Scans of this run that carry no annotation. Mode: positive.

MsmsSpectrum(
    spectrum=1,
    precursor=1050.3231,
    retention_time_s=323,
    mz=[84.051, 169.134, 183.149, 184.153, 203.120, 211.146, 226.117, 227.099, 231.115, 245.122, 268.163, 295.178, 324.176, 325.187, 339.235, 340.158, 354.169, 365.205, 372.151, 410.239, 418.753, 436.255, 440.254, 453.242, 470.239, 507.228, 511.277, 549.312, 566.345, 574.830, 604.830, 624.360, 636.298, 684.390, 775.908, 975.578],
    intensity=[139, 123, 195, 114, 117, 347, 999, 119, 125, 134, 247, 126, 124, 227, 124, 242, 137, 119, 135, 146, 124, 215, 151, 120, 163, 127, 128, 113, 132, 113, 154, 180, 160, 145, 112, 127]
)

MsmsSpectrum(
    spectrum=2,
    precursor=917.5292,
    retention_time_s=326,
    mz=[115.086, 129.105, 169.132, 183.148, 197.127, 198.125, 211.144, 212.140, 217.134, 226.119, 226.152, 227.120, 239.117, 240.098, 245.128, 257.123, 323.171, 354.179, 396.225, 436.251, 444.237, 453.247, 495.266, 507.228, 511.288, 533.302, 584.349, 596.374, 598.298, 624.372, 631.377, 640.374, 663.420, 697.363, 730.402, 753.443],
    intensity=[155, 160, 340, 450, 157, 173, 546, 174, 187, 999, 336, 160, 146, 145, 143, 200, 375, 321, 180, 223, 169, 161, 143, 254, 264, 164, 166, 157, 221, 240, 159, 248, 224, 181, 152, 146]
)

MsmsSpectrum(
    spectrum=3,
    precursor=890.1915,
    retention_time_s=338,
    mz=[169.045, 183.157, 211.142, 212.142, 226.118, 233.003, 269.171, 270.174, 271.168, 283.141, 303.149, 304.149, 305.166, 341.258, 354.177, 367.228, 379.102, 380.731, 410.242, 417.138, 436.215, 482.244, 578.310, 581.639, 588.672, 605.253, 606.241, 607.264, 622.034, 629.795, 644.007, 645.023, 673.565, 716.861, 765.963, 826.394],
    intensity=[71, 81, 176, 86, 251, 72, 999, 116, 76, 76, 164, 125, 71, 69, 102, 80, 72, 69, 113, 76, 74, 70, 71, 72, 69, 199, 91, 95, 107, 75, 799, 182, 69, 71, 77, 79]
)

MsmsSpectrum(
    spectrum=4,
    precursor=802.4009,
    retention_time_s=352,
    mz=[134.058, 136.085, 142.029, 151.145, 153.128, 184.072, 188.101, 220.037, 226.115, 250.045, 263.236, 268.056, 278.957, 280.170, 286.073, 337.272, 338.278, 392.205, 392.248, 412.116, 430.125, 437.198, 438.196, 444.090, 453.171, 453.245, 454.171, 489.141, 489.197, 555.545, 556.308, 557.291, 607.340, 649.148, 718.871, 766.386],
    intensity=[23, 23, 48, 23, 22, 33, 25, 297, 23, 42, 40, 28, 27, 21, 24, 999, 126, 32, 32, 23, 27, 130, 25, 22, 22, 23, 23, 33, 29, 24, 124, 28, 29, 24, 22, 29]
)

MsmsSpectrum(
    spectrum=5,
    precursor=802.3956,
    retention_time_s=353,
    mz=[86.098, 94.062, 107.087, 109.104, 133.973, 149.060, 184.070, 189.020, 211.117, 211.138, 220.037, 221.043, 226.118, 234.077, 250.042, 269.056, 271.126, 286.078, 337.272, 337.367, 338.278, 339.280, 359.116, 423.107, 436.258, 437.192, 444.236, 453.167, 489.136, 556.301, 557.304, 587.322, 619.560, 622.021, 666.377, 701.880],
    intensity=[49, 25, 41, 44, 29, 28, 40, 32, 25, 35, 225, 44, 46, 25, 25, 26, 26, 31, 999, 25, 199, 39, 28, 34, 27, 132, 35, 42, 119, 119, 35, 27, 31, 32, 30, 30]
)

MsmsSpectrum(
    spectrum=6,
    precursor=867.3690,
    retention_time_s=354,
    mz=[120.073, 129.067, 170.161, 183.150, 204.084, 226.119, 233.125, 240.098, 314.192, 328.109, 331.253, 340.198, 354.175, 365.097, 378.156, 410.261, 420.237, 453.165, 454.170, 455.163, 464.561, 491.293, 533.031, 557.081, 561.579, 601.522, 603.526, 605.545, 606.546, 610.156, 648.319, 648.356, 684.258, 699.344, 721.571, 756.366],
    intensity=[36, 34, 36, 80, 36, 122, 48, 46, 35, 37, 34, 40, 45, 34, 33, 59, 40, 999, 263, 76, 39, 32, 45, 34, 39, 35, 48, 40, 77, 35, 43, 35, 32, 32, 41, 32]
)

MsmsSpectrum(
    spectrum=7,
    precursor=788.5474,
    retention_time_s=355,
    mz=[86.099, 121.102, 123.118, 125.000, 134.102, 154.039, 155.014, 177.168, 184.072, 191.042, 239.056, 249.978, 263.233, 323.010, 337.097, 341.306, 343.057, 354.299, 364.930, 408.736, 423.210, 437.190, 501.007, 514.128, 601.523, 603.535, 603.592, 604.538, 605.545, 617.910, 622.033, 622.988, 647.498, 660.038, 714.005, 731.176],
    intensity=[61, 53, 99, 128, 76, 52, 58, 64, 849, 58, 53, 57, 101, 59, 80, 153, 56, 81, 59, 61, 53, 60, 57, 77, 140, 999, 90, 515, 273, 61, 116, 59, 53, 53, 56, 59]
)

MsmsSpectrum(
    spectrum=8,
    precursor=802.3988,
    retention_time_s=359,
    mz=[95.088, 107.086, 118.090, 122.057, 134.063, 140.074, 141.071, 147.119, 152.068, 170.084, 184.073, 188.090, 220.036, 226.118, 276.062, 294.077, 337.273, 338.272, 339.285, 350.146, 416.512, 442.662, 478.299, 538.293, 539.291, 556.300, 557.303, 558.321, 563.002, 568.304, 586.316, 587.326, 604.323, 616.935, 622.036, 745.398],
    intensity=[30, 29, 32, 46, 51, 84, 31, 72, 155, 63, 33, 73, 187, 51, 73, 51, 999, 90, 43, 60, 33, 32, 50, 260, 163, 936, 283, 38, 31, 43, 91, 85, 149, 30, 77, 30]
)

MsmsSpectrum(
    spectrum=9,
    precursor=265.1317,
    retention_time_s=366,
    mz=[86.098, 97.995, 108.998, 110.998, 145.017, 166.009, 175.118, 179.081, 183.016, 187.068, 190.961, 201.013, 203.095, 211.100, 212.100, 225.115, 229.112, 230.113, 241.958, 247.083, 247.121, 247.179, 247.215, 248.121, 249.126, 265.131],
    intensity=[27, 27, 24, 32, 20, 21, 20, 25, 22, 23, 35, 19, 27, 159, 28, 23, 244, 28, 19, 31, 715, 17, 18, 63, 56, 999]
)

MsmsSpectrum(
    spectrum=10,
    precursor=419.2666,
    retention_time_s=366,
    mz=[167.021, 197.012, 211.102, 215.023, 229.110, 247.121, 247.240, 248.125, 265.132, 266.133, 283.144, 401.254, 419.266],
    intensity=[21, 27, 156, 26, 148, 670, 21, 36, 999, 98, 149, 35, 51]
)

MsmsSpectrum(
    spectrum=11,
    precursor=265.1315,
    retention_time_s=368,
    mz=[91.056, 110.978, 119.086, 155.036, 163.131, 165.032, 185.049, 193.065, 211.098, 212.099, 215.022, 215.098, 229.110, 247.120, 248.123, 265.131],
    intensity=[44, 32, 34, 34, 53, 32, 59, 52, 229, 55, 39, 38, 114, 815, 183, 999]
)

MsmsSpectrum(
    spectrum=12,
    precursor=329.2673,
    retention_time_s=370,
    mz=[91.037, 93.077, 105.034, 121.101, 131.986, 132.987, 133.036, 135.115, 136.121, 149.059, 161.128, 167.020, 173.008, 177.171, 178.042, 181.039, 181.119, 193.033, 209.137, 231.092, 239.069, 241.038, 242.980, 244.136, 247.081, 248.127, 251.197, 262.991, 265.126, 267.142, 309.179, 310.179, 311.193, 313.183, 313.211, 327.178],
    intensity=[71, 98, 424, 67, 64, 69, 91, 146, 58, 999, 78, 60, 55, 61, 82, 55, 68, 55, 67, 66, 53, 53, 55, 56, 60, 53, 65, 55, 152, 65, 154, 67, 79, 57, 86, 55]
)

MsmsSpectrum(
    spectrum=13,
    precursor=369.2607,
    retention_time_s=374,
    mz=[117.075, 145.094, 149.014, 174.901, 174.974, 183.032, 188.016, 190.958, 191.182, 204.041, 205.033, 209.075, 211.078, 224.941, 227.093, 238.154, 240.140, 241.042, 247.131, 265.132, 267.968, 273.003, 286.986, 287.145, 291.095, 295.161, 297.987, 309.169, 311.184, 318.992, 327.178, 329.209, 367.248, 369.260],
    intensity=[53, 53, 71, 59, 70, 72, 73, 58, 57, 70, 59, 66, 73, 74, 62, 87, 78, 58, 80, 62, 62, 73, 62, 103, 55, 54, 84, 132, 58, 64, 92, 60, 165, 999]
)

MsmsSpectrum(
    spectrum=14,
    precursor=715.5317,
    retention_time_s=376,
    mz=[367.244, 368.244, 369.260, 370.265, 371.262, 473.203],
    intensity=[171, 65, 999, 207, 32, 44]
)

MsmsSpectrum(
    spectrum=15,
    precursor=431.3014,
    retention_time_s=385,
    mz=[95.090, 112.028, 119.002, 121.035, 131.002, 134.993, 149.011, 167.022, 169.033, 183.174, 185.033, 203.111, 209.034, 212.114, 223.049, 224.051, 239.133, 241.060, 257.139, 257.211, 258.142, 275.153, 276.157, 293.162, 294.164, 294.194, 294.698, 295.197, 303.201, 311.176, 331.178, 332.185, 349.190, 350.191, 367.200, 387.198],
    intensity=[47, 183, 52, 43, 375, 35, 410, 396, 36, 66, 52, 290, 46, 106, 999, 67, 181, 47, 259, 140, 43, 917, 68, 493, 61, 380, 127, 35, 59, 59, 794, 84, 773, 102, 46, 35]
)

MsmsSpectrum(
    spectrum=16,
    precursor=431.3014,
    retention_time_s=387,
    mz=[95.088, 109.103, 112.028, 131.001, 133.064, 134.995, 149.012, 166.095, 167.022, 183.172, 185.033, 203.111, 204.113, 212.119, 223.049, 224.053, 239.131, 240.136, 241.060, 257.141, 257.209, 258.144, 258.213, 275.152, 276.158, 293.163, 294.194, 294.695, 311.173, 313.166, 331.178, 332.183, 349.189, 350.194, 351.191, 367.203],
    intensity=[84, 44, 337, 389, 29, 32, 579, 28, 739, 132, 80, 488, 62, 96, 999, 101, 184, 49, 57, 238, 173, 29, 40, 860, 109, 426, 557, 159, 57, 104, 767, 166, 867, 160, 43, 31]
)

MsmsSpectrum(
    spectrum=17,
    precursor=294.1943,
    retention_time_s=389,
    mz=[97.107, 98.979, 99.981, 107.051, 109.100, 112.026, 112.992, 113.997, 114.026, 116.981, 119.084, 123.114, 131.002, 133.109, 137.011, 149.013, 153.011, 162.072, 167.023, 185.029, 203.144, 223.046, 225.055, 237.118, 239.127, 240.134, 241.115, 255.125, 257.141, 257.201, 258.139, 258.211, 273.123, 275.151, 276.152, 282.137],
    intensity=[40, 38, 36, 42, 36, 130, 61, 37, 41, 41, 31, 31, 247, 33, 40, 271, 29, 34, 404, 30, 37, 223, 29, 61, 260, 72, 32, 43, 196, 72, 31, 33, 33, 999, 113, 34]
)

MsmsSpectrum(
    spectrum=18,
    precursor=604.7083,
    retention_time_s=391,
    mz=[98.989, 104.104, 116.987, 134.994, 148.990, 155.990, 163.072, 180.040, 191.033, 223.043, 233.069, 238.112, 239.135, 240.133, 257.144, 257.208, 258.211, 273.139, 275.151, 276.152, 293.166, 294.184, 313.170, 313.677, 322.163, 327.164, 328.145, 329.157, 329.216, 331.177, 337.102, 347.151, 353.141, 365.149, 440.697, 511.333],
    intensity=[93, 101, 93, 103, 96, 103, 101, 124, 104, 140, 106, 307, 170, 168, 276, 338, 134, 131, 999, 267, 699, 168, 222, 107, 101, 126, 685, 95, 177, 247, 357, 102, 134, 107, 94, 177]
)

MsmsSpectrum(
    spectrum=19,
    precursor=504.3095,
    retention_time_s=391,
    mz=[93.071, 118.088, 121.100, 124.022, 139.115, 151.150, 159.111, 161.015, 173.020, 173.136, 175.030, 198.052, 203.146, 231.099, 233.080, 234.001, 265.250, 271.246, 275.154, 284.148, 289.248, 293.156, 294.166, 332.292, 333.225, 333.286, 339.295, 340.664, 363.287, 364.290, 365.301, 369.084, 376.005, 390.106, 446.010, 461.171],
    intensity=[119, 56, 114, 54, 65, 56, 54, 67, 87, 104, 65, 57, 69, 64, 112, 56, 98, 112, 149, 64, 56, 91, 80, 199, 73, 96, 98, 64, 999, 146, 57, 68, 55, 56, 70, 79]
)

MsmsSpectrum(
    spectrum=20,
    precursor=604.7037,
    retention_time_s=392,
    mz=[149.017, 167.021, 182.029, 184.028, 191.040, 200.042, 238.142, 239.127, 257.142, 257.214, 268.076, 269.081, 275.152, 276.157, 279.031, 288.146, 293.165, 294.159, 297.204, 311.186, 315.189, 327.160, 328.145, 328.667, 329.143, 329.205, 329.311, 330.139, 330.221, 331.185, 337.100, 337.194, 347.152, 513.344, 540.005, 602.033],
    intensity=[159, 173, 134, 110, 305, 344, 130, 385, 316, 329, 109, 107, 999, 246, 121, 119, 553, 208, 226, 161, 139, 120, 402, 127, 125, 139, 117, 168, 135, 260, 661, 111, 341, 159, 111, 148]
)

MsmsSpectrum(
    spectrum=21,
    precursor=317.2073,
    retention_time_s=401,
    mz=[81.075, 93.090, 105.036, 106.040, 107.040, 109.103, 145.103, 149.010, 149.058, 149.135, 150.061, 151.069, 174.103, 191.175, 192.957, 195.101, 228.099, 228.992, 265.144, 266.158, 283.149, 301.169, 313.197],
    intensity=[86, 84, 517, 67, 61, 65, 61, 82, 999, 54, 117, 65, 56, 62, 56, 85, 65, 59, 69, 59, 62, 141, 103]
)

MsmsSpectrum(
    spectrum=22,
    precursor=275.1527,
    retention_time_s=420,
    mz=[76.931, 84.971, 102.096, 110.977, 112.994, 119.089, 123.087, 143.094, 149.020, 149.091, 153.008, 166.066, 177.048, 190.123, 193.052, 195.072, 196.138, 205.195, 221.082, 233.115, 235.086, 239.131, 240.140, 243.134, 255.129, 257.142, 257.266, 258.142, 259.115, 275.152],
    intensity=[19, 21, 21, 45, 17, 18, 16, 23, 14, 20, 18, 14, 27, 14, 14, 18, 13, 14, 15, 18, 14, 209, 23, 16, 23, 241, 14, 26, 23, 999]
)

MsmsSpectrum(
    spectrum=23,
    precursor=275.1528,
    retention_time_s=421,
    mz=[84.960, 102.092, 106.089, 110.976, 128.988, 143.034, 147.001, 148.074, 149.023, 157.102, 158.101, 165.006, 177.963, 183.012, 186.101, 195.053, 214.218, 219.028, 223.087, 237.050, 239.131, 239.173, 241.303, 245.143, 257.142, 257.195, 258.141, 261.135, 273.174, 275.152],
    intensity=[17, 21, 17, 17, 16, 13, 15, 15, 22, 17, 16, 24, 17, 17, 17, 18, 13, 16, 16, 16, 371, 15, 17, 17, 371, 15, 37, 23, 17, 999]
)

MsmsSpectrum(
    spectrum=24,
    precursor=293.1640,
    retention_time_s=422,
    mz=[91.060, 119.014, 147.122, 157.055, 164.077, 181.036, 239.130, 257.145, 258.152, 275.151, 275.196, 276.083, 276.155, 277.153, 293.161],
    intensity=[25, 27, 23, 28, 21, 21, 228, 210, 57, 999, 22, 21, 142, 33, 334]
)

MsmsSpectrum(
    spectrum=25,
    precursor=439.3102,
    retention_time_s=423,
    mz=[91.053, 190.958, 201.184, 215.024, 239.131, 240.136, 257.143, 258.142, 259.165, 273.097, 275.154, 276.155, 277.169, 293.162, 294.169, 311.173, 312.169, 316.173, 339.226, 353.199, 437.187, 437.275, 437.396],
    intensity=[24, 27, 41, 22, 134, 34, 258, 21, 22, 22, 999, 95, 23, 511, 61, 64, 25, 44, 57, 30, 37, 20, 21]
)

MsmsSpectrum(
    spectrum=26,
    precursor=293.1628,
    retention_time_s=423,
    mz=[93.068, 119.081, 145.020, 148.063, 151.023, 181.041, 187.063, 192.026, 193.074, 201.123, 214.011, 214.870, 217.070, 217.153, 233.233, 236.118, 237.175, 239.131, 240.139, 255.114, 257.066, 257.142, 258.152, 258.196, 259.143, 267.066, 275.152, 276.154, 277.160, 277.183, 291.130, 293.165],
    intensity=[34, 23, 29, 20, 27, 23, 23, 20, 34, 26, 21, 21, 22, 21, 27, 35, 22, 268, 27, 31, 25, 242, 58, 21, 38, 24, 999, 284, 29, 33, 27, 481]
)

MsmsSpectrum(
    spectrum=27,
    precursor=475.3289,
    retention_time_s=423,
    mz=[239.134, 257.142, 275.152, 276.156, 293.163, 294.164, 295.172, 311.177, 457.328],
    intensity=[99, 164, 999, 112, 467, 45, 21, 62, 39]
)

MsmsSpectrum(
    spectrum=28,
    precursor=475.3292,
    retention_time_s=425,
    mz=[123.021, 127.101, 167.018, 175.059, 175.150, 189.114, 194.122, 211.103, 213.996, 229.113, 239.131, 247.086, 257.142, 258.145, 264.982, 273.098, 273.123, 275.154, 275.291, 276.153, 277.162, 279.055, 293.166, 294.168, 294.198, 311.178, 317.198, 328.175, 329.296, 349.238, 395.727, 413.085],
    intensity=[33, 47, 39, 29, 29, 33, 39, 31, 30, 36, 166, 33, 151, 31, 33, 32, 33, 999, 38, 45, 29, 30, 350, 37, 30, 88, 29, 33, 30, 38, 31, 32]
)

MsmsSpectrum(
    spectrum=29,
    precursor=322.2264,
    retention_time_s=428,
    mz=[107.092, 112.029, 113.033, 121.033, 124.040, 131.000, 132.007, 146.992, 149.013, 151.150, 167.021, 168.957, 172.956, 177.163, 181.056, 184.107, 185.038, 198.057, 207.057, 214.957, 219.104, 223.053, 231.095, 251.131, 253.021, 267.163, 279.163, 285.133, 285.174, 285.324, 287.166, 292.262, 299.152, 301.163, 303.183, 304.185],
    intensity=[86, 113, 73, 67, 69, 210, 59, 69, 316, 56, 561, 79, 65, 59, 65, 64, 90, 58, 56, 64, 75, 361, 64, 71, 62, 90, 65, 58, 435, 61, 67, 88, 71, 76, 999, 94]
)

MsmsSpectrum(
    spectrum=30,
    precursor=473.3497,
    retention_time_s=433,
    mz=[103.023, 109.102, 112.029, 123.118, 131.002, 149.012, 167.022, 185.035, 191.020, 211.207, 217.126, 223.049, 224.050, 225.040, 226.136, 241.056, 267.163, 268.172, 285.174, 285.241, 286.175, 303.185, 304.187, 321.195, 322.226, 322.726, 323.229, 331.229, 341.205, 359.210, 360.212, 361.212, 377.222, 378.222, 379.230, 433.246],
    intensity=[26, 48, 209, 44, 213, 284, 429, 41, 25, 73, 458, 823, 71, 28, 60, 23, 163, 31, 274, 106, 29, 999, 100, 123, 566, 165, 49, 29, 31, 517, 88, 29, 488, 60, 23, 26]
)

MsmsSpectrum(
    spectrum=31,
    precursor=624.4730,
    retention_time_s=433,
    mz=[112.029, 167.023, 217.127, 223.049, 226.133, 285.244, 303.184, 322.226, 322.728, 323.230, 325.235, 326.238, 331.233, 359.211, 377.221, 393.970, 475.995, 477.991, 540.007, 558.017, 622.030],
    intensity=[31, 23, 195, 63, 41, 28, 65, 549, 203, 48, 999, 72, 28, 98, 82, 23, 25, 40, 98, 41, 765]
)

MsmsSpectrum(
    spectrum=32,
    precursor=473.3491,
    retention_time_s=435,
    mz=[85.103, 109.103, 112.028, 121.036, 131.002, 137.014, 149.012, 167.024, 193.191, 204.089, 211.210, 217.126, 223.050, 224.047, 225.050, 267.161, 268.166, 281.255, 285.177, 285.242, 286.181, 303.184, 304.187, 305.189, 307.178, 321.199, 322.226, 322.726, 339.205, 341.197, 359.209, 360.216, 377.223, 378.228, 415.232, 473.345],
    intensity=[39, 81, 145, 45, 212, 33, 221, 333, 35, 34, 38, 584, 585, 37, 53, 214, 50, 29, 218, 83, 55, 999, 141, 47, 46, 56, 442, 176, 57, 51, 443, 107, 441, 77, 30, 234]
)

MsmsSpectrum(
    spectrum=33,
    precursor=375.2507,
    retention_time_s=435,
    mz=[109.100, 129.079, 132.007, 133.085, 149.058, 159.115, 164.989, 173.131, 185.099, 189.166, 200.150, 200.985, 215.147, 225.187, 238.132, 284.267, 285.170, 286.273, 297.110, 303.187, 309.956, 311.148, 321.180, 331.268, 335.163, 335.194, 339.211, 342.154, 353.986, 375.253],
    intensity=[53, 61, 65, 52, 212, 57, 77, 83, 55, 66, 73, 54, 52, 57, 62, 100, 93, 57, 61, 116, 52, 62, 57, 57, 56, 61, 93, 52, 81, 999]
)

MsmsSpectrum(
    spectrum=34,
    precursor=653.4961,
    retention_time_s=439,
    mz=[194.114, 217.126, 223.051, 311.187, 322.224, 325.234, 326.239, 327.246, 335.230, 335.739, 337.104, 338.107, 347.234, 348.239, 349.235, 351.251, 352.253, 359.213, 377.223, 622.032],
    intensity=[79, 44, 23, 27, 35, 999, 132, 28, 60, 29, 125, 26, 30, 43, 26, 726, 125, 24, 30, 24]
)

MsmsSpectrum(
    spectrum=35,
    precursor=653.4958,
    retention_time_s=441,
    mz=[112.032, 194.114, 217.127, 230.131, 299.130, 315.163, 316.167, 321.200, 325.234, 326.234, 333.185, 337.104, 338.106, 348.740, 349.230, 351.250, 352.248, 371.205, 622.029],
    intensity=[34, 28, 36, 31, 27, 79, 28, 20, 999, 146, 32, 433, 114, 23, 29, 662, 106, 21, 22]
)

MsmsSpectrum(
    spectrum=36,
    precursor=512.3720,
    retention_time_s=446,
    mz=[111.079, 112.029, 121.037, 121.101, 123.121, 131.003, 135.116, 137.137, 149.011, 149.132, 153.134, 167.022, 185.118, 191.027, 193.116, 223.049, 230.135, 237.220, 239.136, 283.028, 293.178, 294.188, 295.179, 311.190, 311.256, 312.192, 327.173, 329.199, 330.204, 331.203, 348.240, 348.740, 349.245, 367.217, 368.763, 385.224],
    intensity=[38, 127, 46, 67, 45, 157, 63, 49, 204, 62, 40, 245, 53, 63, 183, 464, 417, 56, 40, 38, 388, 132, 47, 858, 130, 197, 43, 633, 169, 44, 999, 252, 45, 82, 38, 154]
)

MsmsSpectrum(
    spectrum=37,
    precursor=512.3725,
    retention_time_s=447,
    mz=[95.087, 105.037, 111.118, 112.031, 121.103, 131.002, 136.121, 139.111, 149.011, 149.135, 167.027, 184.122, 185.035, 193.114, 219.207, 223.049, 230.135, 231.135, 237.220, 239.026, 283.024, 293.176, 295.185, 311.189, 311.254, 312.196, 312.260, 329.200, 330.203, 331.198, 333.189, 348.241, 348.743, 349.245, 367.213, 385.232],
    intensity=[55, 41, 43, 207, 59, 85, 51, 44, 158, 43, 66, 42, 82, 89, 72, 344, 426, 49, 70, 40, 49, 325, 42, 999, 82, 142, 49, 617, 134, 45, 49, 449, 205, 41, 194, 210]
)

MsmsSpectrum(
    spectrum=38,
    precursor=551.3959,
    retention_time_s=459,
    mz=[95.086, 107.087, 109.103, 112.031, 123.119, 131.002, 134.997, 137.135, 149.011, 149.134, 167.024, 185.032, 197.119, 206.124, 221.121, 223.045, 243.143, 245.225, 263.237, 264.242, 319.195, 320.198, 337.205, 337.273, 338.209, 339.196, 341.204, 355.216, 356.223, 360.212, 374.257, 374.758, 375.260, 376.251, 393.230, 398.256],
    intensity=[78, 34, 30, 42, 37, 78, 30, 42, 215, 32, 294, 47, 423, 169, 29, 34, 94, 90, 156, 58, 352, 99, 999, 98, 312, 29, 55, 259, 42, 32, 701, 384, 52, 37, 150, 38]
)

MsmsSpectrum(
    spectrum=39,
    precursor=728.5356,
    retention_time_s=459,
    mz=[167.022, 197.120, 206.123, 243.143, 263.236, 319.194, 337.205, 337.273, 355.216, 374.257, 374.760, 375.260, 377.266, 378.269, 393.231],
    intensity=[26, 67, 48, 37, 20, 24, 86, 34, 23, 514, 283, 77, 999, 111, 25]
)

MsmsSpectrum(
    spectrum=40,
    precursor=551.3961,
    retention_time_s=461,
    mz=[81.071, 93.079, 95.084, 109.102, 121.103, 131.002, 135.119, 137.129, 149.012, 161.134, 167.023, 175.145, 197.116, 206.124, 223.051, 243.147, 245.235, 246.222, 263.236, 264.240, 270.311, 317.176, 319.195, 320.200, 335.190, 337.204, 337.274, 338.210, 339.213, 355.216, 374.255, 374.755, 375.265, 376.250, 393.228, 494.001],
    intensity=[41, 39, 48, 66, 44, 284, 38, 43, 154, 87, 192, 42, 249, 272, 69, 114, 57, 44, 104, 42, 52, 48, 326, 70, 94, 999, 118, 189, 75, 320, 747, 238, 59, 41, 119, 40]
)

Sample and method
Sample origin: Homo sapiens
Mass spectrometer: maXis
Study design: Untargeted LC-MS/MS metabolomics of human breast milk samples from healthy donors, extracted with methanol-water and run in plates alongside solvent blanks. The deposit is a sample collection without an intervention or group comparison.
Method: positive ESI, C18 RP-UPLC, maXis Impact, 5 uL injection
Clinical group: healthy
Material: breast milk
Extract: methanol-water (4:1)
Accession: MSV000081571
